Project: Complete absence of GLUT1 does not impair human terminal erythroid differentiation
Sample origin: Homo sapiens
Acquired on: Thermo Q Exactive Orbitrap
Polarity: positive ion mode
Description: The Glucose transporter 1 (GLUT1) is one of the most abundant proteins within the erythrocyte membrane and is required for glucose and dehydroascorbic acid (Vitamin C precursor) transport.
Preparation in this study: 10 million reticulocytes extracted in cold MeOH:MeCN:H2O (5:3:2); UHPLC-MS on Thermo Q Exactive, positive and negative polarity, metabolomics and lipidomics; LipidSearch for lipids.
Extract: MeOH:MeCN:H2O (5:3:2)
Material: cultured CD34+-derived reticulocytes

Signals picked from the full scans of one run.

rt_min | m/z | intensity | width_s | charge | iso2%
1.84 | 133.0136 | 1.1e5 | 2 | - | -
1.84 | 75.0269 | 9.0e4 | 2 | - | -
1.84 | 202.2164 | 8.2e4 | 1 | - | -
1.84 | 345.2267 | 7.2e4 | 3 | - | -
1.84 | 138.9953 | 6.9e4 | 12 | - | -
1.84 | 291.1950 | 5.5e4 | 4 | - | -
1.84 | 227.1640 | 4.6e4 | 5 | - | -
1.84 | 165.0911 | 4.3e4 | 8 | - | -
1.84 | 309.2055 | 3.6e4 | 4 | - | -
1.84 | 181.9881 | 3.3e4 | 9 | - | -
1.84 | 70.9922 | 3.3e4 | 6 | - | -
1.84 | 248.0587 | 3.1e4 | 2 | - | -
1.84 | 108.5179 | 3.1e4 | 10 | - | -
1.84 | 142.9911 | 2.9e4 | 7 | - | -
1.84 | 137.9641 | 2.7e4 | 70 | - | -
1.84 | 161.9695 | 2.6e4 | 10 | - | -
1.84 | 135.9274 | 2.3e4 | 7 | - | -
1.84 | 140.9754 | 2.1e4 | 5 | - | -
1.84 | 157.9939 | 2.0e4 | 5 | - | -
1.84 | 171.9593 | 2.0e4 | 5 | - | -
1.84 | 264.2681 | 2.0e4 | 5 | - | -
1.84 | 73.0477 | 2.5e5 | 6 | - | -
1.84 | 174.9567 | 2.2e5 | 8 | - | -
1.84 | 240.0864 | 2.0e5 | 2 | - | -
1.84 | 143.9590 | 1.5e5 | 7 | - | -
1.84 | 151.1117 | 1.4e5 | 2 | - | -
1.84 | 169.1222 | 1.3e5 | 2 | - | -
1.84 | 184.0579 | 1.3e5 | 8 | - | -
1.84 | 133.9302 | 1.2e5 | 7 | - | -
1.84 | 199.1691 | 1.1e5 | 3 | - | -
1.84 | 111.5194 | 1.1e5 | 9 | - | -
1.84 | 112.5199 | 1.0e5 | 4 | - | -
1.84 | 78.9997 | 8.7e4 | 7 | - | -
1.84 | 242.1021 | 8.2e4 | 2 | - | -
1.84 | 80.9486 | 6.8e4 | 11 | - | -
1.84 | 140.9956 | 6.8e4 | 9 | - | -
1.84 | 101.5092 | 6.5e4 | 9 | - | -
1.84 | 139.1117 | 5.3e4 | 6 | - | -
1.84 | 145.9544 | 5.3e4 | 9 | - | -
1.84 | 461.1255 | 5.3e4 | 2 | - | -
1.84 | 239.1615 | 5.0e4 | 3 | - | -
1.84 | 138.9800 | 5.0e4 | 8 | - | -
1.84 | 121.1014 | 4.6e4 | 9 | - | -
1.84 | 112.5182 | 4.5e4 | 5 | - | -
1.84 | 195.9933 | 4.4e4 | 11 | - | -
1.84 | 267.1566 | 4.1e4 | 8 | - | -
1.84 | 140.9616 | 3.8e4 | 8 | - | -
1.84 | 125.9724 | 3.2e4 | 7 | - | -
1.84 | 79.9974 | 3.0e4 | 10 | - | -
1.84 | 82.9456 | 2.4e4 | 10 | - | -
1.84 | 160.9836 | 2.3e4 | 5 | - | -
1.84 | 128.1071 | 2.2e4 | 3 | - | -
1.84 | 344.0586 | 2.0e4 | 9 | - | -
1.84 | 92.0375 | 2.0e4 | 7 | - | -
1.84 | 137.9228 | 2.0e4 | 5 | - | -
1.84 | 157.9885 | 2.0e4 | 5 | - | -
1.84 | 113.5187 | 1.6e4 | 6 | - | -
1.84 | 102.5090 | 1.6e4 | 5 | - | -
1.85 | 496.3391 | 1.2e5 | 9 | - | -
1.85 | 184.0967 | 1.1e5 | 1 | - | -
1.85 | 98.9618 | 9.6e4 | 8 | - | -
1.85 | 140.9512 | 8.8e4 | 10 | - | -
1.85 | 182.9617 | 8.7e4 | 15 | - | -
1.85 | 309.2268 | 5.9e4 | 2 | - | -
1.85 | 178.9906 | 5.8e4 | 11 | - | -
1.85 | 91.0092 | 5.7e4 | 8 | - | -
1.85 | 92.5040 | 5.3e4 | 7 | - | -
1.85 | 130.5217 | 4.7e4 | 10 | - | -
1.85 | 215.9834 | 4.0e4 | 7 | - | -
1.85 | 178.9492 | 3.7e4 | 8 | - | -
1.85 | 135.9255 | 3.3e4 | 7 | - | -
1.85 | 118.9676 | 2.9e4 | 10 | - | -
1.85 | 119.9573 | 2.3e4 | 8 | - | -
1.85 | 188.9783 | 2.2e4 | 6 | - | -
1.85 | 140.9853 | 1.8e4 | 4 | - | -
1.85 | 88.1127 | 1.6e4 | 3 | - | -
1.85 | 207.1379 | 1.6e4 | 2 | - | -
1.86 | 117.9598 | 2.4e5 | 9 | - | -
1.86 | 140.0818 | 2.2e5 | 2 | - | -
1.86 | 113.0170 | 1.8e5 | 9 | - | -
1.86 | 145.1222 | 1.6e5 | 2 | - | -
1.86 | 166.0862 | 1.5e5 | 3 | - | -
1.86 | 158.9860 | 1.5e5 | 8 | - | -
1.86 | 245.0469 | 1.4e5 | 1 | - | -
1.86 | 247.0472 | 1.3e5 | 1 | - | -
1.86 | 142.0512 | 1.1e5 | 1 | - | -
1.86 | 528.2365 | 1.1e5 | 2 | - | -
1.86 | 67.0551 | 1.0e5 | 2 | - | -
1.86 | 181.0143 | 8.3e4 | 8 | - | -
1.86 | 217.1071 | 7.5e4 | 2 | - | -
1.86 | 143.9808 | 7.2e4 | 8 | - | -
1.86 | 69.9945 | 7.0e4 | 8 | - | -
1.86 | 382.2711 | 6.9e4 | 11 | 1 | -
1.86 | 153.9932 | 6.3e4 | 7 | - | -
1.86 | 108.0232 | 5.0e4 | 10 | - | -
1.86 | 100.9573 | 4.1e4 | 8 | - | -
1.86 | 209.0128 | 3.8e4 | 8 | - | -
1.86 | 197.1173 | 3.3e4 | 4 | - | -
1.86 | 155.9935 | 3.0e4 | 6 | - | -
1.86 | 195.0993 | 2.9e4 | 3 | - | -
1.86 | 371.2400 | 2.6e4 | 2 | - | -
1.86 | 142.9836 | 2.2e4 | 6 | - | -
1.86 | 397.2374 | 2.1e4 | 8 | - | -
1.86 | 146.0600 | 2.3e5 | 2 | - | -
1.86 | 522.3549 | 1.9e5 | 4 | 1 | -
1.86 | 223.9881 | 1.6e5 | 15 | - | -
1.86 | 107.0707 | 1.6e5 | 2 | - | -
1.86 | 212.1643 | 1.3e5 | 2 | - | -
1.86 | 165.9909 | 1.2e5 | 8 | - | -
1.86 | 180.0654 | 9.7e4 | 3 | - | -
1.86 | 89.0603 | 9.1e4 | 2 | - | -
1.86 | 176.9527 | 8.2e4 | 8 | - | -
1.86 | 257.2220 | 7.8e4 | 2 | - | -
1.86 | 167.9863 | 5.2e4 | 8 | - | -
1.86 | 331.1283 | 4.8e4 | 3 | - | -
1.86 | 165.9829 | 4.3e4 | 16 | - | -
1.86 | 230.1748 | 4.2e4 | 2 | - | -
1.86 | 544.3369 | 4.2e4 | 4 | - | -
1.86 | 128.9630 | 4.1e4 | 8 | - | -
1.86 | 124.9646 | 3.4e4 | 7 | - | -
1.86 | 526.3132 | 3.2e4 | 12 | - | -
1.86 | 466.3286 | 3.1e4 | 4 | - | -
1.86 | 142.1225 | 2.9e4 | 3 | - | -
1.86 | 179.1067 | 2.7e4 | 9 | - | -
1.86 | 207.0987 | 2.6e4 | 2 | - | -
1.86 | 251.1250 | 2.4e4 | 10 | - | -
1.86 | 156.0421 | 2.0e4 | 6 | - | -
1.86 | 518.3211 | 2.0e4 | 7 | - | -
1.86 | 130.0863 | 2.0e4 | 4 | - | -
1.86 | 177.1272 | 1.9e4 | 7 | - | -
1.87 | 131.5335 | 1.6e5 | 8 | - | -
1.87 | 367.2086 | 1.5e5 | 2 | - | -
1.87 | 255.1125 | 1.5e5 | 2 | - | -
1.87 | 145.1042 | 1.3e5 | 11 | - | -
1.87 | 327.2161 | 9.9e4 | 2 | - | -
1.87 | 261.0166 | 8.5e4 | 2 | - | -
1.87 | 207.0174 | 8.3e4 | 8 | - | -
1.87 | 196.0967 | 7.0e4 | 3 | - | -
1.87 | 207.1590 | 4.9e4 | 3 | - | -
1.87 | 72.0690 | 4.7e4 | 5 | - | -
1.87 | 480.3444 | 4.4e4 | 3 | - | -
1.87 | 251.1629 | 4.2e4 | 4 | - | -
1.87 | 152.0164 | 4.1e4 | 7 | - | -
1.87 | 345.1440 | 3.3e4 | 5 | - | -
1.87 | 135.0028 | 2.5e4 | 9 | - | -
1.87 | 226.0118 | 2.4e4 | 6 | - | -
1.87 | 132.0352 | 2.1e4 | 6 | - | -
1.87 | 225.1485 | 2.1e4 | 9 | - | -
1.87 | 217.9792 | 2.0e4 | 7 | - | -
1.87 | 226.2162 | 1.5e4 | 2 | - | -
1.88 | 109.5220 | 1.8e5 | 10 | - | -
1.88 | 159.0651 | 1.6e5 | 2 | - | -
1.88 | 528.1793 | 1.1e5 | 2 | - | -
1.88 | 502.2921 | 8.4e4 | 3 | 1 | -
1.88 | 353.1163 | 8.0e4 | 2 | - | -
1.88 | 149.0596 | 7.3e4 | 1 | - | -
1.88 | 132.5312 | 6.5e4 | 7 | - | -
1.88 | 217.0810 | 6.1e4 | 2 | - | -
1.88 | 153.1273 | 5.0e4 | 3 | - | -
1.88 | 270.0630 | 4.1e4 | 2 | - | -
1.88 | 99.0142 | 4.0e4 | 6 | - | -
1.88 | 183.0098 | 3.5e4 | 8 | - | -
1.88 | 213.1847 | 2.4e4 | 6 | - | -
1.88 | 223.1312 | 2.1e4 | 3 | - | -
1.88 | 183.0780 | 2.5e5 | 2 | - | -
1.88 | 216.1957 | 1.7e5 | 1 | - | -
1.88 | 155.0466 | 7.8e4 | 2 | - | -
1.88 | 341.1955 | 5.7e4 | 1 | - | -
1.88 | 285.1329 | 5.5e4 | 1 | - | -
1.88 | 149.0961 | 5.4e4 | 5 | - | -
1.88 | 183.1379 | 4.6e4 | 5 | - | -
1.88 | 235.0939 | 4.3e4 | 2 | - | -
1.88 | 181.1585 | 3.9e4 | 3 | - | -
1.89 | 357.0874 | 2.0e5 | 2 | - | -
1.89 | 301.2845 | 1.1e5 | 2 | - | -
1.89 | 200.1643 | 9.8e4 | 2 | - | -
1.89 | 114.0375 | 7.9e4 | 2 | - | -
1.89 | 198.1851 | 6.9e4 | 2 | - | -
1.89 | 222.1462 | 5.3e4 | 2 | - | -
1.89 | 271.2739 | 5.1e4 | 4 | - | -
1.89 | 195.1017 | 4.8e4 | 2 | - | -
1.89 | 163.1480 | 3.1e4 | 3 | - | -
1.89 | 165.1273 | 2.7e4 | 5 | - | -
1.89 | 111.1171 | 2.6e4 | 2 | - | -
1.89 | 410.4098 | 2.6e4 | 2 | - | -
1.89 | 199.1326 | 2.3e4 | 4 | - | -
1.89 | 225.1120 | 2.0e4 | 4 | - | -
1.89 | 687.2143 | 1.9e4 | 4 | - | -
1.90 | 285.2895 | 1.2e5 | 2 | - | -
1.90 | 290.2684 | 9.9e4 | 1 | - | -
1.90 | 318.2998 | 7.9e4 | 1 | - | -
1.90 | 207.1238 | 7.6e4 | 2 | - | -
1.90 | 195.1143 | 6.0e4 | 2 | - | -
1.90 | 296.2555 | 5.6e4 | 2 | - | -
1.90 | 367.1722 | 3.4e4 | 2 | - | -
1.90 | 347.1596 | 2.2e4 | 2 | - | -
1.90 | 241.1796 | 2.2e4 | 4 | - | -
1.90 | 401.7611 | 2.0e4 | 4 | - | -
1.90 | 147.1167 | 1.9e4 | 8 | - | -
1.90 | 224.9878 | 1.8e4 | 8 | - | -
1.90 | 269.2105 | 1.3e4 | 4 | - | -
1.91 | 405.2840 | 1.3e5 | 2 | - | -
1.91 | 186.2214 | 1.2e5 | 2 | - | -
1.91 | 100.0636 | 8.0e4 | 5 | - | -
1.91 | 85.0403 | 7.2e4 | 5 | - | -
1.91 | 90.9772 | 5.7e4 | 11 | - | -
1.91 | 362.2167 | 3.1e4 | 2 | - | -
1.91 | 200.9955 | 2.8e4 | 12 | - | -
1.91 | 478.3289 | 1.4e4 | 4 | - | -
1.91 | 387.2734 | 1.8e5 | 2 | - | -
1.91 | 151.1116 | 1.6e5 | 2 | - | -
1.91 | 272.2579 | 1.4e5 | 2 | - | -
1.91 | 254.2474 | 1.2e5 | 1 | - | -
1.91 | 422.3105 | 6.6e4 | 2 | - | -
1.91 | 400.7637 | 5.5e4 | 6 | 2 | -
1.91 | 443.2398 | 4.8e4 | 2 | - | -
1.91 | 141.0910 | 4.2e4 | 15 | - | -
1.91 | 287.1385 | 3.9e4 | 3 | - | -
1.91 | 336.2773 | 2.9e4 | 10 | - | -
1.91 | 622.4069 | 2.3e4 | 2 | - | -
1.91 | 207.1378 | 1.3e4 | 4 | - | -
1.92 | 188.1276 | 4.2e4 | 11 | - | -
1.92 | 127.0938 | 2.8e4 | 9 | - | -
1.92 | 583.3231 | 2.1e4 | 8 | - | -
1.92 | 311.1848 | 1.7e4 | 2 | - | -
1.92 | 226.9511 | 1.6e4 | 7 | - | -
1.92 | 443.3933 | 1.5e4 | 5 | - | -
1.92 | 245.2108 | 1.4e4 | 4 | - | -
1.93 | 228.2319 | 8.3e4 | 2 | - | -
1.93 | 102.0374 | 4.9e4 | 11 | - | -
1.93 | 130.5333 | 1.4e4 | 4 | - | -
1.94 | 298.2736 | 1.9e5 | 2 | - | -
1.94 | 280.2631 | 7.8e4 | 2 | - | -
1.94 | 227.2002 | 6.1e4 | 4 | - | -
1.94 | 375.1547 | 2.5e4 | 2 | - | -
1.94 | 136.0756 | 2.5e4 | 2 | - | -
1.94 | 697.5240 | 2.5e4 | 10 | - | -
1.94 | 434.0496 | 2.0e4 | 8 | 3 | -
1.94 | 267.1934 | 1.8e4 | 3 | - | -
1.94 | 506.3597 | 1.7e4 | 2 | - | -
1.94 | 675.5424 | 1.8e5 | 12 | 1 | -
1.94 | 236.1618 | 1.8e5 | 2 | - | -
1.94 | 365.2770 | 1.1e5 | 2 | - | -
1.94 | 197.1534 | 9.8e4 | 3 | - | -
1.94 | 244.2632 | 9.6e4 | 3 | - | -
1.94 | 163.1147 | 8.9e4 | 12 | - | -
1.94 | 179.1428 | 6.9e4 | 3 | - | -
1.94 | 329.2696 | 6.5e4 | 8 | - | -
1.94 | 240.2319 | 5.9e4 | 2 | - | -
1.94 | 133.1012 | 5.8e4 | 3 | - | -
1.94 | 191.1038 | 5.8e4 | 2 | - | -
1.94 | 187.1302 | 5.6e4 | 7 | - | -
1.94 | 774.5651 | 5.4e4 | 10 | 1 | -
1.94 | 258.2060 | 5.0e4 | 2 | - | -
1.94 | 161.1324 | 4.8e4 | 2 | - | -
1.94 | 286.2737 | 3.4e4 | 2 | - | -
1.94 | 330.2272 | 2.9e4 | 9 | - | -
1.94 | 344.2063 | 2.9e4 | 2 | - | -
1.94 | 399.7633 | 2.8e4 | 10 | - | -
1.94 | 140.0888 | 2.6e4 | 7 | - | -
1.94 | 357.2452 | 2.5e4 | 10 | - | -
1.94 | 836.5993 | 2.4e4 | 6 | - | -
1.94 | 819.5954 | 2.3e4 | 11 | - | -
1.94 | 215.1639 | 2.3e4 | 4 | - | -
1.94 | 155.1429 | 2.2e4 | 7 | - | -
1.94 | 624.3496 | 2.1e4 | 12 | - | -
1.94 | 289.2008 | 2.1e4 | 7 | - | -
1.94 | 796.5462 | 2.1e4 | 8 | - | -
1.94 | 418.7472 | 1.6e4 | 5 | - | -
1.95 | 352.2242 | 2.2e5 | 2 | - | -
1.95 | 259.1689 | 1.2e5 | 2 | - | -
1.95 | 339.1793 | 4.4e4 | 2 | - | -
1.95 | 532.3367 | 4.0e4 | 5 | - | -
1.95 | 144.1382 | 3.8e4 | 2 | - | -
1.95 | 236.2370 | 2.9e4 | 2 | - | -
1.95 | 141.1272 | 2.2e4 | 6 | - | -
1.95 | 283.1172 | 2.0e4 | 3 | - | -
1.95 | 311.2211 | 1.5e4 | 5 | - | -
1.96 | 510.3548 | 2.4e5 | 6 | 1 | -
1.96 | 325.3208 | 5.4e4 | 1 | - | -
1.96 | 277.2157 | 4.9e4 | 4 | - | -
1.96 | 195.1378 | 4.6e4 | 15 | - | -
1.96 | 375.2111 | 2.7e4 | 2 | - | -
1.96 | 309.1682 | 1.2e4 | 3 | - | -
1.96 | 269.1743 | 9.9e3 | 3 | - | -
1.97 | 281.0506 | 1.6e5 | 2 | - | -
1.97 | 405.2840 | 1.4e5 | 2 | - | -
1.97 | 322.0769 | 1.2e5 | 2 | - | -
1.97 | 299.0612 | 1.0e5 | 2 | - | -
1.97 | 387.2734 | 8.0e4 | 2 | - | -
1.97 | 299.1096 | 7.7e4 | 2 | - | -
1.97 | 451.2294 | 5.5e4 | 2 | - | -
1.97 | 690.5613 | 4.1e4 | 11 | - | -
1.97 | 219.1014 | 3.7e4 | 1 | - | -
1.97 | 339.0536 | 3.6e4 | 2 | - | -
1.97 | 282.0494 | 3.1e4 | 2 | - | -
1.97 | 329.7712 | 2.5e4 | 8 | - | -
1.97 | 225.1846 | 2.1e4 | 9 | - | -
1.97 | 346.3099 | 1.7e4 | 2 | - | -
1.97 | 342.3728 | 1.5e4 | 3 | - | -
1.97 | 123.9645 | 1.0e4 | 2 | - | -
1.97 | 313.3207 | 1.6e5 | 2 | - | -
1.97 | 270.3151 | 5.7e4 | 2 | - | -
1.97 | 818.5912 | 4.9e4 | 10 | - | -
1.97 | 367.3355 | 3.1e4 | 6 | - | -
1.97 | 181.1585 | 2.2e4 | 2 | - | -
1.97 | 235.1301 | 1.4e4 | 2 | - | -
1.97 | 841.5750 | 1.4e4 | 5 | - | -
1.97 | 163.1479 | 1.3e4 | 2 | - | -
1.98 | 316.3204 | 2.0e5 | 2 | 1 | -
1.98 | 284.2943 | 1.2e5 | 2 | - | -
1.98 | 267.2790 | 9.7e4 | 2 | - | -
1.98 | 233.1144 | 5.4e4 | 2 | - | -
1.98 | 163.0751 | 3.1e4 | 2 | - | -
1.98 | 240.2681 | 2.8e4 | 2 | - | -
1.99 | 91.0553 | 1.6e5 | 1 | - | -
1.99 | 272.2577 | 1.0e5 | 2 | - | -
1.99 | 689.5580 | 9.0e4 | 11 | - | -
1.99 | 269.1279 | 7.5e4 | 3 | - | -
1.99 | 684.1625 | 4.8e4 | 3 | 1 | -
1.99 | 261.1093 | 4.5e4 | 2 | - | -
1.99 | 793.5556 | 3.4e4 | 19 | - | -
1.99 | 344.2884 | 3.4e4 | 10 | - | -
1.99 | 268.2630 | 3.3e4 | 4 | - | -
1.99 | 731.6048 | 3.2e4 | 10 | 1 | -
1.99 | 103.0757 | 3.0e4 | 2 | - | -
1.99 | 397.3227 | 2.6e4 | 9 | - | -
1.99 | 677.5491 | 2.0e4 | 10 | - | -
1.99 | 269.2105 | 1.7e4 | 2 | - | -
1.99 | 731.5400 | 1.7e4 | 9 | - | -
1.99 | 795.5702 | 1.6e4 | 17 | - | -
1.99 | 69.0707 | 1.8e5 | 2 | - | -
1.99 | 175.1479 | 1.8e5 | 2 | - | -
1.99 | 398.3258 | 1.7e5 | 2 | - | -
1.99 | 191.1275 | 1.3e5 | 2 | - | -
1.99 | 366.2633 | 8.0e4 | 2 | - | -
1.99 | 400.2218 | 6.8e4 | 3 | - | -
1.99 | 273.2531 | 6.7e4 | 2 | - | -
1.99 | 194.0809 | 6.0e4 | 2 | - | -
1.99 | 614.1804 | 5.7e4 | 4 | 1 | -
1.99 | 124.9999 | 5.6e4 | 14 | - | -
1.99 | 163.9904 | 5.5e4 | 13 | - | -
1.99 | 266.1512 | 5.3e4 | 2 | - | -
1.99 | 262.2524 | 4.9e4 | 3 | - | -
1.99 | 73.0292 | 4.5e4 | 2 | - | -
1.99 | 97.0765 | 3.9e4 | 5 | - | -
1.99 | 151.1479 | 3.6e4 | 2 | - | -
1.99 | 373.2728 | 2.7e4 | 2 | - | -
1.99 | 360.2287 | 2.4e4 | 2 | - | -
1.99 | 229.1797 | 2.4e4 | 2 | - | -
1.99 | 82.0658 | 2.3e4 | 2 | - | -
1.99 | 400.2651 | 2.1e4 | 6 | - | -
1.99 | 297.1693 | 1.7e4 | 3 | - | -
1.99 | 749.6221 | 1.5e4 | 9 | - | -
1.99 | 673.5261 | 1.4e4 | 6 | - | -
2.00 | 272.2943 | 4.5e4 | 3 | - | -
2.00 | 279.2792 | 3.8e4 | 2 | - | -
2.01 | 327.3364 | 2.3e5 | 2 | 1 | -
2.01 | 386.3258 | 1.7e5 | 2 | 1 | -
2.01 | 264.0898 | 1.6e5 | 2 | - | -
2.01 | 225.0426 | 1.2e5 | 2 | - | -
2.01 | 263.0558 | 9.5e4 | 2 | - | -
2.01 | 718.5366 | 9.1e4 | 13 | 1 | -
2.01 | 255.1586 | 8.4e4 | 2 | - | -
2.01 | 115.1120 | 8.1e4 | 2 | - | -
2.01 | 792.5520 | 6.0e4 | 11 | - | -
2.01 | 366.2397 | 4.2e4 | 2 | - | -
2.01 | 770.6033 | 4.0e4 | 12 | - | -
2.01 | 249.1845 | 3.6e4 | 2 | - | -
2.01 | 669.1787 | 2.4e4 | 4 | - | -
2.01 | 530.3234 | 2.2e4 | 10 | - | -
2.01 | 724.5236 | 2.1e4 | 12 | - | -
2.01 | 714.5055 | 2.0e4 | 11 | - | -
2.01 | 711.5394 | 1.3e4 | 6 | - | -
2.01 | 163.1115 | 2.2e5 | 2 | - | -
2.01 | 99.0557 | 1.9e5 | 2 | - | -
2.01 | 179.0925 | 1.6e5 | 2 | - | -
2.01 | 298.3464 | 1.5e5 | 2 | - | -
2.01 | 279.0929 | 1.4e5 | 2 | - | -
2.01 | 811.6670 | 1.2e5 | 11 | 1 | -
2.01 | 705.5800 | 1.2e5 | 13 | 1 | -
2.01 | 788.6141 | 1.2e5 | 17 | 1 | 12
2.01 | 270.2787 | 1.1e5 | 2 | - | -
2.01 | 787.6028 | 1.1e5 | 18 | - | -
2.01 | 734.5680 | 9.5e4 | 13 | 1 | -
2.01 | 750.5418 | 8.6e4 | 19 | 1 | -
2.01 | 756.5519 | 8.4e4 | 14 | - | -
2.01 | 355.3023 | 8.0e4 | 2 | - | -
2.01 | 122.0714 | 7.1e4 | 3 | - | -
2.01 | 163.0976 | 5.8e4 | 4 | - | -
2.01 | 636.4222 | 5.1e4 | 3 | 1 | -
2.01 | 812.6146 | 5.1e4 | 14 | - | -
2.01 | 730.5368 | 4.3e4 | 10 | - | -
2.01 | 71.0612 | 4.0e4 | 4 | - | -
2.01 | 95.0609 | 3.6e4 | 4 | - | -
2.01 | 136.0868 | 3.5e4 | 4 | - | -
2.01 | 96.0561 | 3.5e4 | 4 | - | -
2.01 | 785.6517 | 3.4e4 | 11 | - | -
2.01 | 137.0821 | 3.2e4 | 5 | - | -
2.01 | 138.0661 | 3.1e4 | 4 | - | -
